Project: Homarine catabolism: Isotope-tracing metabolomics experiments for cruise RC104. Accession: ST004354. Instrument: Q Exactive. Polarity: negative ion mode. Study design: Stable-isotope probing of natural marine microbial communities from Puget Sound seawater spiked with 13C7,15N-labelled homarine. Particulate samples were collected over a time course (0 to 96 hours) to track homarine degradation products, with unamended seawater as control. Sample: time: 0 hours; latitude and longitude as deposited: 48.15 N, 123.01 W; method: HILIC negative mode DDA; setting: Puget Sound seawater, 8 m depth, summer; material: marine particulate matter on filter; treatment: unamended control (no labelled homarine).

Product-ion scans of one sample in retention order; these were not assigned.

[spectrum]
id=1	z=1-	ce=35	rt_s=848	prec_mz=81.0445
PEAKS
81.045 (100)
78.958 (2)
65.013 (16)
64.018 (5)
53.982 (1)

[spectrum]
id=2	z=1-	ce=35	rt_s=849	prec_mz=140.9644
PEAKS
140.964 (1)
93.033 (1)
76.997 (1)
75.994 (1)
74.993 (100)
63.961 (5)

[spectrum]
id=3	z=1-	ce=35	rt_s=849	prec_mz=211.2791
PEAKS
156.012 (18)
150.022 (1)
148.112 (57)
146.097 (34)
141.001 (38)
136.043 (21)
134.027 (4)
93.033 (4)
92.049 (29)
91.980 (2)
79.956 (2)
64.969 (100)
63.961 (53)

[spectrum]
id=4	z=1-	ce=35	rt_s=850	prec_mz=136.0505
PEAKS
136.050 (100)
133.984 (34)
118.040 (37)
116.982 (22)
109.040 (29)
96.032 (39)
86.873 (26)
82.952 (23)
65.013 (24)

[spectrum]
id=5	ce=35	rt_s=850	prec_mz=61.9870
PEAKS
61.995 (26)
61.987 (100)
60.992 (1)

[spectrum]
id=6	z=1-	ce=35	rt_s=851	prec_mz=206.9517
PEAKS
206.952 (100)
188.941 (1)
148.961 (1)
132.983 (7)
74.992 (1)

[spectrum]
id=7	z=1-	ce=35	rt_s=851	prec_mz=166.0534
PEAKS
166.054 (100)
150.008 (1)
136.052 (1)
124.051 (3)
122.031 (1)
106.029 (1)
97.040 (2)
95.928 (1)
90.008 (1)
81.044 (1)
80.964 (4)
79.956 (45)
74.992 (2)
63.092 (1)

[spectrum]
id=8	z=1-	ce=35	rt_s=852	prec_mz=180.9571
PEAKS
180.957 (5)
158.975 (19)
140.965 (42)
93.033 (5)
87.893 (2)
86.937 (2)
75.993 (3)
74.993 (100)

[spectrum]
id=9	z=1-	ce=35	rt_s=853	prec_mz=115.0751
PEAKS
115.075 (100)
74.993 (46)
73.944 (5)
73.039 (10)
71.049 (12)
71.013 (11)
70.930 (4)
65.013 (5)
64.041 (5)

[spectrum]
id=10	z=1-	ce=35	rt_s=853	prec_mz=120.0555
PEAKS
120.056 (100)
93.033 (2)
79.029 (3)
73.063 (1)
73.038 (1)
73.017 (2)
69.945 (2)
65.013 (4)
61.987 (3)
57.972 (1)
54.937 (1)

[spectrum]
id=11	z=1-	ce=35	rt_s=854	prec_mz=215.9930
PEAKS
215.994 (100)
204.011 (3)
202.947 (5)
175.942 (6)
157.051 (3)
150.958 (3)
149.962 (12)
148.961 (3)
148.112 (6)
145.011 (2)
144.008 (36)
137.023 (3)
133.984 (4)
107.094 (3)
96.011 (2)
92.049 (3)
83.107 (3)
74.993 (12)
68.969 (5)
68.964 (4)
67.961 (5)
67.907 (3)
66.965 (8)
65.957 (4)
52.899 (3)

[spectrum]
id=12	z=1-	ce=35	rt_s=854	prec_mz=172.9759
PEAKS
172.976 (86)
158.898 (1)
154.959 (4)
154.946 (13)
146.035 (2)
133.984 (3)
132.983 (100)
132.056 (5)
130.040 (1)
119.024 (1)
111.080 (1)
91.029 (3)
90.970 (14)
83.049 (1)
75.993 (1)
74.993 (47)
67.029 (1)
65.013 (2)

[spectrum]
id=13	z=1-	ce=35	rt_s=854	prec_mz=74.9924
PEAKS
74.993 (100)

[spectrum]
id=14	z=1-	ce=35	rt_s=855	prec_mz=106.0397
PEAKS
106.040 (100)
79.029 (1)
69.886 (1)
68.905 (1)
65.013 (17)
64.018 (11)

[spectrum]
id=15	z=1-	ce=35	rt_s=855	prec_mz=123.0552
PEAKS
123.055 (100)
108.050 (7)
96.044 (6)
82.029 (28)
81.045 (99)
79.956 (7)
79.029 (8)
71.000 (6)
65.013 (12)
64.018 (12)
63.928 (7)
60.992 (10)
59.011 (7)
58.975 (7)
58.029 (19)
56.995 (8)

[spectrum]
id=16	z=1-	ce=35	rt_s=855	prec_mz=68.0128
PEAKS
68.013 (100)
65.997 (3)
63.992 (1)
62.045 (1)
50.002 (42)

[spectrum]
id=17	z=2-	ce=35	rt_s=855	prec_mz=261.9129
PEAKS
428.885 (10)
339.524 (7)
300.332 (6)
271.419 (15)
270.918 (49)
261.913 (64)
258.430 (39)
257.928 (100)
246.463 (7)
245.439 (8)
244.939 (28)
236.434 (11)
235.933 (35)
231.949 (12)
225.443 (10)
224.943 (11)
222.943 (11)
222.498 (6)
219.072 (20)
219.060 (9)
215.937 (13)
181.346 (7)
180.408 (6)
154.706 (6)
142.318 (6)
140.739 (6)
135.472 (6)
124.725 (6)
123.035 (6)
118.054 (6)
75.838 (6)
74.993 (26)
72.578 (6)
69.499 (6)
60.992 (20)
54.709 (6)

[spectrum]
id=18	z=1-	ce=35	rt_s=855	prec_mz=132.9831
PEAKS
132.983 (100)
115.003 (1)
106.040 (2)
93.000 (3)
91.029 (1)
74.993 (8)
74.990 (2)
65.013 (1)

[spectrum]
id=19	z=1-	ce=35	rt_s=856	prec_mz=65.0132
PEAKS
65.013 (100)
64.969 (1)
64.005 (3)

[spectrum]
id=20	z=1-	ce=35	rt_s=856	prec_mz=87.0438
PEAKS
87.044 (100)
71.964 (4)
67.067 (5)
55.026 (5)

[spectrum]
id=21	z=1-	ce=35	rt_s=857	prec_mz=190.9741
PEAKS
190.974 (100)
164.939 (6)
150.958 (2)
132.983 (2)
90.970 (2)
74.993 (1)

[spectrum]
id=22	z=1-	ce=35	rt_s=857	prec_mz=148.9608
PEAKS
148.961 (100)
106.040 (2)
90.970 (1)
87.007 (1)
75.993 (2)
74.993 (57)
72.992 (1)

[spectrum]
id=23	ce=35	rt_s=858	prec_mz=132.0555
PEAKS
132.056 (83)
123.934 (4)
105.045 (37)
93.000 (4)
91.029 (100)
90.017 (5)
81.045 (22)
79.077 (3)
74.993 (29)
67.029 (68)
66.089 (3)
65.013 (15)
64.018 (4)
50.002 (5)

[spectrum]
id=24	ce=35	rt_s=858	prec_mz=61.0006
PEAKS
60.992 (100)

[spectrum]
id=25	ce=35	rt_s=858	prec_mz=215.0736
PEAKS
215.074 (100)
192.972 (1)
192.951 (4)
191.975 (1)
188.954 (2)
174.940 (6)
171.019 (1)
159.011 (3)
158.007 (1)
149.115 (14)
148.961 (20)
147.100 (7)
144.008 (5)
144.000 (4)
142.996 (4)
139.042 (1)
138.038 (4)
136.023 (1)
132.983 (2)
93.053 (3)
93.033 (1)
92.049 (3)
74.993 (3)
66.965 (22)
65.957 (10)
64.969 (1)
63.961 (1)

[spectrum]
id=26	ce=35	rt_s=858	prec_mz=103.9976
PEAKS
98.546 (19)
94.170 (21)
80.427 (19)
76.550 (21)
71.436 (19)
70.382 (20)
69.889 (18)
66.512 (19)
63.866 (18)
61.200 (19)
60.008 (100)
52.314 (19)

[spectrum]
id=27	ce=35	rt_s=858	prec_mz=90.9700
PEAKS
90.970 (100)
85.116 (1)
74.990 (8)
66.049 (1)
59.966 (1)
50.002 (3)

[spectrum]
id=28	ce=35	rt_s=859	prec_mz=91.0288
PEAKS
91.029 (100)
74.990 (42)
64.018 (3)
50.002 (24)

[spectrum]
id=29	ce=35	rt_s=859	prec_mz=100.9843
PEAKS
89.944 (8)
87.080 (8)
83.009 (8)
80.891 (9)
74.993 (100)
60.992 (12)
58.029 (25)
56.995 (25)

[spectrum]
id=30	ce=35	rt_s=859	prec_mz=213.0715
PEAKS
157.015 (12)
156.012 (8)
149.116 (59)
148.112 (7)
147.100 (37)
146.097 (4)
142.004 (25)
141.001 (18)
137.046 (8)
136.043 (14)
93.053 (17)
92.049 (13)
66.965 (4)
65.968 (6)
64.969 (100)
63.961 (51)

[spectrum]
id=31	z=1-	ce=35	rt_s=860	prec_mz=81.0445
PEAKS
81.045 (100)
78.958 (1)
65.013 (17)
64.018 (5)

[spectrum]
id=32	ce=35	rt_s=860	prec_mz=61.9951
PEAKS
61.995 (27)
61.987 (100)

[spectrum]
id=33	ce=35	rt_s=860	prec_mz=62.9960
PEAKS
62.996 (100)
60.992 (1)

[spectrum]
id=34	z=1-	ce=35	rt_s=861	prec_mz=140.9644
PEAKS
140.965 (1)
86.973 (1)
75.993 (2)
74.993 (100)
63.961 (6)

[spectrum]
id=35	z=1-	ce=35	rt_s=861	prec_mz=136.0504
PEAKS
136.051 (100)
118.040 (36)
106.040 (27)
96.031 (34)
94.040 (27)
79.012 (19)
67.029 (26)
65.013 (21)

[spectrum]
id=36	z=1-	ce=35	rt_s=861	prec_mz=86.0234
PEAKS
86.024 (100)
83.837 (15)
79.468 (14)
75.651 (16)
72.611 (13)
69.424 (15)
69.410 (15)
69.384 (14)
68.628 (14)
67.411 (13)
67.108 (14)
64.805 (15)
56.968 (15)
51.864 (13)

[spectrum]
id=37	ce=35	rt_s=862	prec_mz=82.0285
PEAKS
82.029 (100)
66.912 (2)
66.009 (6)
65.997 (12)
64.018 (5)
54.977 (2)

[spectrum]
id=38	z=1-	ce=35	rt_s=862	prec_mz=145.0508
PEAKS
145.051 (47)
141.909 (5)
118.040 (100)
91.920 (8)
80.970 (5)
77.013 (9)
72.991 (6)
69.940 (6)
64.018 (9)

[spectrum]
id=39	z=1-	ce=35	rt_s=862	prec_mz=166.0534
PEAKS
166.054 (100)
158.187 (1)
125.035 (1)
124.051 (2)
122.032 (2)
97.040 (2)
87.022 (1)
83.024 (1)
82.040 (1)
80.964 (5)
79.956 (49)
74.993 (2)

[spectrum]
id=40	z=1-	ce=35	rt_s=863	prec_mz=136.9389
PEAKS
136.939 (100)
79.956 (1)
